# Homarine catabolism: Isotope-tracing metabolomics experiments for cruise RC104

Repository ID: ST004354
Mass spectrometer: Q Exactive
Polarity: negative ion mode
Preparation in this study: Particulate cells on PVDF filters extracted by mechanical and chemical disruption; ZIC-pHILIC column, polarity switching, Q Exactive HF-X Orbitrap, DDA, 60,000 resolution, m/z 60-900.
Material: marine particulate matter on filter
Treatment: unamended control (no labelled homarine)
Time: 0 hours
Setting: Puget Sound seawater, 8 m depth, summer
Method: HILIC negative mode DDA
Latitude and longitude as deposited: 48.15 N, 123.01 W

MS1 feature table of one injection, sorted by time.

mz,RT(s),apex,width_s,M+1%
367.882,1482,6.8e6,35,6
206.949,1482,7.0e5,30,-
401.369,1482,6.7e5,27,-
453.850,1482,6.6e5,29,-
632.792,1482,4.7e5,30,-
652.789,1482,4.4e5,32,-
654.787,1482,3.5e5,29,-
760.751,1482,1.6e5,14,-
601.806,1482,1.6e5,12,-
183.983,1482,1.3e5,17,-
220.083,1482,1.3e5,18,-
381.879,1482,1.2e5,24,-
122.043,1482,9.8e4,6,-
184.967,1483,2.8e6,35,-
824.725,1483,2.0e6,35,-
665.779,1483,7.4e5,27,-
431.868,1483,3.5e5,34,-
526.841,1483,2.6e5,25,-
480.853,1483,2.1e5,32,-
473.859,1483,1.8e5,20,-
844.720,1483,1.5e5,25,-
454.352,1483,1.2e5,20,-
758.777,1483,9.7e4,11,-
123.019,1484,8.3e5,15,-
342.390,1484,1.6e5,34,-
666.281,1484,1.5e5,21,-
106.016,1484,1.4e5,24,-
696.779,1484,1.3e5,15,-
269.958,1484,1.2e5,26,-
172.062,1484,1.1e5,12,-
161.975,1484,1.1e5,35,-
118.013,1484,9.7e4,5,-
719.263,1485,1.3e5,35,119
826.729,1485,1.3e5,23,-
652.815,1485,1.3e5,17,-
613.799,1486,3.4e5,34,-
674.778,1486,1.2e5,5,-
663.806,1486,1.2e5,26,-
746.753,1486,1.1e5,9,-
686.777,1486,1.1e5,13,-
65.997,1488,1.7e6,26,-
791.738,1488,2.8e5,26,-
205.965,1488,1.7e5,27,-
515.831,1489,2.1e5,46,-
449.861,1489,1.2e5,7,-
257.922,1491,1.2e5,30,-
112.984,1493,1.0e5,9,-
